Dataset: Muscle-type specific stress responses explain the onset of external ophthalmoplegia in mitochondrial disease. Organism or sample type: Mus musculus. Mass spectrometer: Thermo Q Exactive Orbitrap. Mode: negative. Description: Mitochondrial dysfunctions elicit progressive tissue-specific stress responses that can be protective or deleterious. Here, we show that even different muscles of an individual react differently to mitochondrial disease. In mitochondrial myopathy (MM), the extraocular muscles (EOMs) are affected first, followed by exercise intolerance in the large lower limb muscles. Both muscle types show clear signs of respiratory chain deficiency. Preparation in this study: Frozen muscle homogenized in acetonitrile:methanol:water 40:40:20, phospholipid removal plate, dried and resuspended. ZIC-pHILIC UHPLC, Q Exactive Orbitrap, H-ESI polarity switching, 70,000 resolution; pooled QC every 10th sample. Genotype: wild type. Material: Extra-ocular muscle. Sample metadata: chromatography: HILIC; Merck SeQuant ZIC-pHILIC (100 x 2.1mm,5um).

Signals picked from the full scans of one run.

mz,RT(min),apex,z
171.139,0.17,2.7e5,-
91.649,0.35,1.3e5,-
165.041,0.37,1.6e5,-
129.092,0.39,2.1e5,-
199.170,0.41,2.3e5,-
100.986,0.43,1.4e5,-
265.148,0.51,2.3e5,-
61.006,0.53,4.7e6,-
115.040,0.59,2.0e5,-
91.040,0.65,3.7e5,-
96.970,0.65,1.9e5,-
89.025,0.67,4.3e6,-
60.981,0.67,3.6e6,-
129.092,0.67,2.6e5,-
59.997,0.73,2.1e5,-
154.087,0.75,2.3e5,-
90.028,0.77,2.2e5,-
213.078,0.83,3.5e5,-
60.979,0.87,1.6e6,-
96.970,0.87,2.3e5,-
115.040,0.87,2.2e5,-
60.988,0.89,1.7e6,-
102.056,0.95,1.5e5,-
199.170,0.97,2.1e5,-
116.072,1.05,2.3e5,-
129.092,1.09,2.4e5,-
91.649,1.15,1.4e5,-
60.998,1.17,1.0e6,-
60.981,1.21,4.7e6,-
59.997,1.23,2.0e5,-
213.078,1.25,2.2e5,-
171.139,1.27,2.0e5,-
89.025,1.29,4.2e6,-
61.006,1.29,2.5e6,-
227.202,1.29,2.1e5,-
117.020,1.29,1.6e5,-
87.045,1.31,2.6e5,-
116.072,1.35,2.0e5,-
239.140,1.37,1.8e5,-
129.092,1.43,2.4e5,-
75.009,1.43,1.8e5,-
86.025,1.45,2.7e5,-
62.013,1.49,2.7e5,-
404.188,1.49,2.4e5,-
96.970,1.49,2.3e5,-
60.998,1.51,1.5e6,-
169.098,1.51,3.4e5,-
90.028,1.53,2.7e5,-
115.040,1.55,2.1e5,-
265.147,1.55,2.0e5,-
116.929,1.61,2.2e5,-
129.092,1.63,2.3e5,-
87.045,1.69,3.0e5,-
59.996,1.81,3.0e5,-
116.072,1.81,2.1e5,-
60.996,1.93,1.4e6,-
60.998,1.93,1.3e6,-
367.358,1.95,6.7e5,-
339.327,1.97,4.7e6,1
283.134,1.97,3.8e6,-
283.285,1.97,3.0e6,-
473.282,2.01,1.4e6,-
465.304,2.02,1.2e6,-
697.437,2.04,1.8e6,-
325.184,2.06,3.1e6,-
255.215,2.06,3.0e6,-
409.311,2.06,2.5e6,-
277.218,2.06,1.3e6,-
63.062,2.06,1.3e6,-
595.567,2.06,1.2e6,-
71.068,2.06,7.5e5,-
63.173,2.06,6.3e5,-
297.163,2.08,4.5e6,-
309.172,2.08,2.2e6,-
339.200,2.08,2.0e6,-
59.947,2.08,1.2e6,-
425.363,2.08,1.1e6,-
327.233,2.10,3.5e6,-
70.818,2.10,3.4e6,-
553.519,2.10,2.4e6,-
184.147,2.10,2.4e6,-
198.163,2.10,1.9e6,-
212.178,2.10,1.7e6,-
369.301,2.10,1.5e6,-
279.163,2.10,1.4e6,-
311.223,2.12,4.0e6,-
311.169,2.12,3.7e6,-
286.273,2.12,3.2e6,-
63.810,2.12,2.1e6,-
397.333,2.12,2.1e6,-
283.285,2.14,4.6e6,-
313.239,2.14,3.7e6,-
191.155,2.14,3.0e6,-
325.275,2.14,1.8e6,-
249.153,2.14,1.4e6,-
295.228,2.16,3.3e6,-
277.181,2.16,2.6e6,-
255.196,2.16,2.5e6,-
177.139,2.16,2.3e6,-
283.313,2.16,1.8e6,-
355.286,2.16,1.8e6,-
255.274,2.16,1.5e6,-
383.317,2.16,1.5e6,-
525.488,2.16,1.3e6,-
284.393,2.16,1.3e6,-
67.177,2.16,1.1e6,-
221.155,2.18,2.8e6,-
199.170,2.18,2.4e6,-
329.270,2.18,2.0e6,-
220.147,2.18,1.8e6,-
587.360,2.18,1.8e6,-
257.212,2.18,1.6e6,-
283.192,2.18,1.5e6,-
327.290,2.18,1.3e6,-
229.181,2.18,8.1e5,-
77.272,2.18,6.6e5,-
255.126,2.20,4.8e6,1
315.254,2.20,3.8e6,-
341.270,2.20,2.3e6,-
270.216,2.20,2.3e6,-
275.202,2.20,2.1e6,-
267.233,2.20,1.2e6,-
435.250,2.22,3.1e6,-
170.131,2.22,2.7e6,-
227.165,2.22,2.3e6,-
585.511,2.22,1.8e6,-
285.207,2.22,1.3e6,-
329.234,2.22,1.2e6,-
227.084,2.22,1.2e6,-
393.278,2.22,1.1e6,-
241.181,2.26,3.0e6,-
163.123,2.26,2.6e6,-
243.196,2.26,2.0e6,-
327.255,2.26,1.9e6,-
358.305,2.26,1.3e6,-
171.139,2.26,1.0e6,-
283.281,2.28,4.9e6,-
213.150,2.28,2.2e6,-
401.291,2.28,2.2e6,-
283.134,2.28,2.1e6,-
217.053,2.28,1.5e6,-
239.060,2.28,1.3e6,-
253.145,2.28,1.0e6,-
187.134,2.28,9.1e5,-
129.056,2.28,6.1e5,-
357.265,2.28,5.6e5,-
268.068,2.30,1.9e6,-
419.321,2.30,8.7e5,-
388.299,2.31,1.5e6,-
287.223,2.31,1.0e6,-
241.145,2.31,8.0e5,-
257.139,2.31,7.6e5,-
357.301,2.33,4.6e6,-
461.312,2.33,6.6e5,-
283.214,2.33,6.2e5,-
156.116,2.35,3.4e6,2
215.165,2.35,8.8e5,-
599.320,2.35,5.9e5,-
418.318,2.37,2.3e6,-
336.328,2.37,1.6e6,-
522.283,2.37,1.0e6,-
227.129,2.37,7.7e5,-
243.160,2.37,5.2e5,-
201.113,2.39,1.8e6,-
199.134,2.41,2.6e6,-
299.223,2.41,1.2e6,-
524.278,2.41,6.4e5,-
130.087,2.41,4.6e5,-
212.314,2.41,4.3e5,-
283.286,2.43,1.1e6,-
135.066,2.45,1.2e6,-
301.202,2.45,4.4e5,-
280.264,2.45,4.3e5,-
149.108,2.47,2.6e6,-
178.129,2.47,6.9e5,-
194.082,2.49,5.8e5,-
143.108,2.51,3.1e6,-
185.118,2.51,2.8e6,-
255.124,2.51,8.8e5,-
327.218,2.53,4.7e5,-
142.100,2.55,3.2e6,-
242.176,2.55,2.1e6,-
478.294,2.55,9.9e5,-
201.150,2.55,8.3e5,-
163.105,2.55,4.6e5,-
288.254,2.57,9.1e5,-
153.019,2.57,4.2e5,-
402.295,2.57,3.7e5,-
286.079,2.59,7.5e5,-
142.602,2.59,7.0e5,-
452.278,2.59,5.9e5,-
88.041,2.59,4.2e5,-
129.092,2.61,1.7e6,-
213.113,2.61,8.4e5,-
197.082,2.61,5.4e5,-
59.996,2.61,3.1e5,-
175.098,2.62,8.3e5,-
170.119,2.68,3.9e5,-
199.061,2.68,3.0e5,-
171.103,2.70,5.0e6,1
